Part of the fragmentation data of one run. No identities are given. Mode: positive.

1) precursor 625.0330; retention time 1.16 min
strong (>30%): 622.0294
medium (5-30%): 477.9893 540.0045 558.0175 623.0341
weak (<5%): 455.9895 475.9942 541.0117

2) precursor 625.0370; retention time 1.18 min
strong (>30%): 622.0311
medium (5-30%): 475.9962 477.9905 540.0084 558.0186 623.0345
weak (<5%): 393.9713 413.9789 455.9880

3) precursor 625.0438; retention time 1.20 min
strong (>30%): 622.0293
medium (5-30%): 477.9895 540.0079 623.0317
weak (<5%): 393.9709 475.9940 541.0060 558.0159

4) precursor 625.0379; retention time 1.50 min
strong (>30%): 622.0296
medium (5-30%): 477.9893 540.0074 623.0324
weak (<5%): 393.9733 541.0104 558.0175

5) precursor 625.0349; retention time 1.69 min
strong (>30%): 622.0291
medium (5-30%): 477.9888 540.0085 623.0327
weak (<5%): 393.9689 475.9929 558.0168

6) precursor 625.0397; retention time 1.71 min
strong (>30%): 622.0282 623.0327
medium (5-30%): 393.9702 477.9870 540.0046
weak (<5%): 455.9907 475.9925 541.0088 558.0167

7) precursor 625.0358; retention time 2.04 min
strong (>30%): 622.0287
medium (5-30%): 477.9887 540.0047 623.0336
weak (<5%): 393.9705 455.9865 475.9920 541.0101 558.0156

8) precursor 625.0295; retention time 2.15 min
strong (>30%): 622.0306
medium (5-30%): 477.9888 540.0070 558.0176 623.0329
weak (<5%): 393.9685 455.9874

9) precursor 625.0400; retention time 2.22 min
strong (>30%): 622.0293
medium (5-30%): 477.9909 540.0046 623.0331
weak (<5%): 393.9703 475.9929 558.0175

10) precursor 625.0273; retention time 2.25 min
strong (>30%): 622.0267
medium (5-30%): 477.9861 540.0045 558.0129 623.0304
weak (<5%): 393.9699 415.9702 455.9869 541.0056

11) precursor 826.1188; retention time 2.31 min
strong (>30%): 188.0694 622.0290
medium (5-30%): 189.0753 205.0894 206.0993 504.0505 623.0344
weak (<5%): 146.0591 309.1642 505.0968 570.5491

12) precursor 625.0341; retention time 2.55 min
strong (>30%): 622.0297
medium (5-30%): 477.9899 540.0046 623.0325
weak (<5%): 393.9696 455.9854 475.9934 558.0174

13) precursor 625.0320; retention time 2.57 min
strong (>30%): 622.0295 623.0334
medium (5-30%): 477.9882 540.0046 558.0192
weak (<5%): 393.9668 455.9853 475.9903

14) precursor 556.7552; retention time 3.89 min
strong (>30%): 237.1225
medium (5-30%): 101.0701 106.0472 120.0826 136.0798 181.0562 185.0843 186.1103 192.0970 202.0810 207.1250 235.1188 238.1236 253.1064 265.1124 364.1817 382.1344 390.0300 400.1690 497.2065

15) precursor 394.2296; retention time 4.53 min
strong (>30%): 135.0832
medium (5-30%): 107.0486 108.0533 136.0848 209.1186
weak (<5%): 102.0947 110.1001 195.1241 327.1954

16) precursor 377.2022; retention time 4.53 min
strong (>30%): 107.0513 135.0820
medium (5-30%): 95.0500 161.0781 161.1026 178.0909 209.1198 210.1192
weak (<5%): 93.0666 98.9763 101.0292 130.0622 133.0691 136.0793 200.8840 213.9861 362.1743

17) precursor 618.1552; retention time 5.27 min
strong (>30%): 477.9883 540.0052 559.1422 618.1522
medium (5-30%): 125.9925 184.0737 228.9775 247.9379 265.9417 289.9429 290.0084 291.9320 331.9514 351.9583 353.9573 393.9710 413.9692 415.9692 455.9419 455.9825 457.9908 475.9938 539.8977 558.0198 559.0914 560.1393 602.0311 616.1760

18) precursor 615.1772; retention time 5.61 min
strong (>30%): 615.1788
medium (5-30%): 184.0720 556.1564
weak (<5%): 86.0905 110.0688 155.0905 261.0132 271.1050 295.1793 334.1371 387.1060 409.0797 409.1368 467.4147

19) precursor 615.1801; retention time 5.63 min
strong (>30%): 615.1757
medium (5-30%): 84.0765 104.1081 123.1128 166.1584 169.0582 184.0844 556.1714 557.1704 559.1331
weak (<5%): 237.1189 244.1330 271.1485 359.1911 601.0510

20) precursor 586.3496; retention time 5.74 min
strong (>30%): 184.0714
medium (5-30%): 86.0985 104.1054 124.9906 185.1389 205.0786 206.0791 225.1675 257.0841 258.1068 326.9966 413.9684 475.9862 568.3304 569.3345 569.3629 570.3486

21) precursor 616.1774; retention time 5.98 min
strong (>30%): 557.1645 616.1716
medium (5-30%): 558.1660 559.1770 614.1749
weak (<5%): 81.0698 95.0570 108.0400 108.0781 143.0794 143.1249 182.0440 184.0831 185.1079 311.2427 382.9689 498.1219 498.1454 530.1236 543.1641 555.1614 556.1788 558.0061

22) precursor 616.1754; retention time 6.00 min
strong (>30%): 557.1635 616.1788
medium (5-30%): 558.1676 614.1815
weak (<5%): 311.2601 498.1547 555.1738 556.1705 559.1619

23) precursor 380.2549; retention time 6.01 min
strong (>30%): 264.2679
medium (5-30%): 81.0686 82.0617 83.0722 93.0695 107.0880 121.0992 262.2501 265.2718
weak (<5%): 77.0386 95.0781 98.1019 187.0137 263.9253 347.2310

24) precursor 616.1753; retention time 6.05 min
strong (>30%): 557.1617 616.1746
medium (5-30%): 558.1655 614.1779
weak (<5%): 498.1485 555.1658 559.1709

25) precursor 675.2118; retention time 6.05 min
strong (>30%): 616.1767 617.1766
medium (5-30%): 184.0762 521.1513 614.1812 618.1753
weak (<5%): 187.1472 209.1187 240.0875 309.0435 431.2216 556.1664 557.1628 558.1713 615.1711 617.0829 618.1199 638.1506 656.1837

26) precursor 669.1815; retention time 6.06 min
strong (>30%): 616.1727 617.1713
medium (5-30%): 86.0947 159.0949 277.0972 461.0870 519.1451 618.1712 622.0267 624.0348
weak (<5%): 92.0582 171.1120 184.0617 196.0079 199.1040 274.1289 286.1839 310.2109 357.1340 369.1489 435.1306 441.2007 498.1365 519.3489 540.0162 614.1591 616.0939 617.0316

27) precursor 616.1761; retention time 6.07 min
strong (>30%): 557.1624 616.1755
medium (5-30%): 558.1671 614.1770
weak (<5%): 498.1496 555.1707 556.1686 559.1700

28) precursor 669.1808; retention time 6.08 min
strong (>30%): 616.1742 617.1845
medium (5-30%): 183.1178 475.3099 614.1874 615.1898 616.0742 618.1877 622.0247 623.0328
weak (<5%): 93.0379 103.0523 110.0700 120.0820 217.1302 241.0392 243.1293 277.0692 282.1779 342.1787 476.0013 490.3029 503.0719 539.9888 540.2766 557.1617 633.1724

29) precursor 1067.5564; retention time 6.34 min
strong (>30%): 184.0730 361.2709 520.3420 521.3453 522.2853 546.2827
medium (5-30%): 106.0506 242.0406 260.0559 287.2329 337.2719 417.2441 441.2387 459.2485 504.2724 520.2703 522.3432 523.2808 524.2943 528.2756 542.3318 544.2646 547.2867
weak (<5%): 185.0759 362.2712 374.2710 502.3286 505.2711

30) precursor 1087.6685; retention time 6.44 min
strong (>30%): 520.3405 568.3398 1087.6715
medium (5-30%): 104.1069 184.0728 521.3413 522.3467 544.3368 569.3443 570.3474
weak (<5%): 542.3213 545.3448

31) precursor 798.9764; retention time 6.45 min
strong (>30%): 104.1067
medium (5-30%): 105.1073 184.0732 256.1344 313.2768 502.3292 503.3350 520.3389 542.3295 544.3344 643.3835 798.9649
weak (<5%): 120.0820 125.0051 186.0916 199.1739 242.0357 326.2750 479.2193 566.3219

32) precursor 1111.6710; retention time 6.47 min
strong (>30%): 544.3422 568.3411 1111.6760
medium (5-30%): 104.1070 184.0748 520.3455 542.3228 545.3406 546.3411 566.3151 569.3467 570.3521 590.3113
weak (<5%): 483.2531 521.3506 527.3333 543.3279 550.3265 558.3605 567.3251 591.3159

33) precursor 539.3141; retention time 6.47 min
strong (>30%): 104.1061 184.0744 483.2447
medium (5-30%): 337.2724 473.1988 484.2568 502.3274 539.3093
weak (<5%): 86.1005 104.0705 338.2812 455.1739 502.2548 503.3411 507.2575

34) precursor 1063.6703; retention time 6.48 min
strong (>30%): 520.3365 544.3365
medium (5-30%): 104.1067 184.0717 521.3452 522.3445 542.3227 545.3444 1063.6622
weak (<5%): 502.3237 546.3359 1061.6512

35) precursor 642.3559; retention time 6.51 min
strong (>30%): 339.2875
medium (5-30%): 107.0514 117.0674 134.0628 137.1356 140.0672 152.0688 155.0078 158.0866 170.0858 173.0826 184.0695 188.0902 268.0622 283.0213 294.0645 295.0708 308.2992 311.2840 326.0786 340.2944 357.9050 396.1960 463.2916 481.3166 491.7680 558.3153 588.3425

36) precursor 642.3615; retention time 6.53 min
strong (>30%): 339.2846
medium (5-30%): 134.0589 152.0706 153.0781 170.0851 184.0730 188.0831 206.1004 294.0685 308.2886 333.1834 334.2079 340.2941 558.3095 559.3192 609.3423
weak (<5%): 99.0408 104.1139 119.0878 120.0858 140.0700 173.0190 173.0578 227.0770 233.0900 283.0218 383.1783 455.7150

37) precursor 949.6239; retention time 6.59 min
strong (>30%): 184.0740 496.3422
medium (5-30%): 104.1081 185.0736 497.3364 498.3491
weak (<5%): 138.0535 186.0758

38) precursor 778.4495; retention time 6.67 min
strong (>30%): 184.0731
medium (5-30%): 104.0776 104.1078 136.0749 226.0831 226.1229 324.1425 459.2477 496.3407 518.3210
weak (<5%): 269.0615 319.1267 528.3572 546.3771 726.4698

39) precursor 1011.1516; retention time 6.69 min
strong (>30%): 104.1082 496.3396 518.3239
medium (5-30%): 184.0669 496.2600 497.3512 510.3526 518.2612 519.3225 991.6553

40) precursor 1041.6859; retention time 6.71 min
strong (>30%): 496.3364 497.3419 518.3199 546.3525
medium (5-30%): 104.1069 184.0733 185.0831 478.3236 519.3234 522.3595 528.3347 547.3590 1041.6982
weak (<5%): 120.0821 167.0368 168.0638 169.0666 496.2787 498.3259 498.3611 510.3405 519.2564 520.3333 523.2510 545.3364 548.3477 599.4323

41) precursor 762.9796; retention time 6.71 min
strong (>30%): 184.0717
medium (5-30%): 185.0769 760.5813
weak (<5%): 104.1060

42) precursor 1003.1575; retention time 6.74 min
strong (>30%): 522.3533
medium (5-30%): 184.0741 480.3038 520.3284 523.3564
weak (<5%): 496.3414 524.2703 544.3427 760.5733

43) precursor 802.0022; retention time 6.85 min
strong (>30%): 104.1064 184.0713 544.3381
medium (5-30%): 86.0944 125.0003 243.1343 244.1618 485.2604 522.3487 541.3240 545.3345 784.5213 786.3906 802.0010
weak (<5%): 238.1128 544.2715 783.6012

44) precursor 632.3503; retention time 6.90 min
strong (>30%): 184.0746
medium (5-30%): 87.0433 125.0008 146.9819 184.0500 365.1730 449.2902 451.2816 573.2759
weak (<5%): 104.0894 128.0692 142.0249 208.0129 254.9981 258.0339 271.2348 317.1578 373.6807 519.2408 632.3542

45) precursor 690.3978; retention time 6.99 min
strong (>30%): 184.0715
medium (5-30%): 185.0820 343.2242 367.2250 368.2289 371.2757
weak (<5%): 129.1379 166.0471 174.1196 182.0426 196.0564 196.0770 197.0241 276.0944 286.0726 308.3000 313.2729 325.2101 349.2067 352.1540 356.1564 359.1894 365.1733 367.3857 482.2220 508.3284 553.2736

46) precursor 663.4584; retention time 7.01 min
strong (>30%): 343.2227
medium (5-30%): 184.0723 325.2119 344.2257
weak (<5%): 326.2111 345.2247

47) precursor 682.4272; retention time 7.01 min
strong (>30%): 184.0724
medium (5-30%): 341.1813 359.1884 360.1916 365.2042 377.1985
weak (<5%): 185.0734 342.1852

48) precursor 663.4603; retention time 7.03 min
strong (>30%): 184.0738 343.2211
medium (5-30%): 125.0034 185.0775 339.2874 344.2319 475.3416 622.0386
weak (<5%): 137.0651 203.0663 325.2170 326.2173 332.0190 476.3483

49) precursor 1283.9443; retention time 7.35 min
strong (>30%): 184.0748 524.3677 525.3714 760.5854 1283.9493
medium (5-30%): 104.1100 454.9958 526.3839 539.3942 546.3571 547.3537 757.5491 758.5731 761.6036 762.6006 865.7257
weak (<5%): 522.5414 538.3904 863.6893 1279.9061

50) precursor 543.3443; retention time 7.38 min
strong (>30%): 104.1065 487.2774
medium (5-30%): 86.0977 105.1111 146.9825 184.0780 240.0953 341.3104 487.2071 488.2791 506.3538 507.3659
weak (<5%): 184.0599 278.9365 314.0730 443.2526 477.2365 525.3627 543.3483

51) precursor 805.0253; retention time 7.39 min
strong (>30%): 104.1058 184.0728 546.3503
medium (5-30%): 194.0777 477.3436 524.3696 547.3535 801.5946 802.6280 805.0214
weak (<5%): 187.0957 546.2438 546.2961 578.2842 770.4894

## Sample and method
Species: Mus musculus
Instrument: maXis
Study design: Blood samples from antibiotic-treated mice were profiled by mass spectrometry.
Method: maXis qTOF
Material: blood
Project: Antibiotic Mice blood 2.11.19
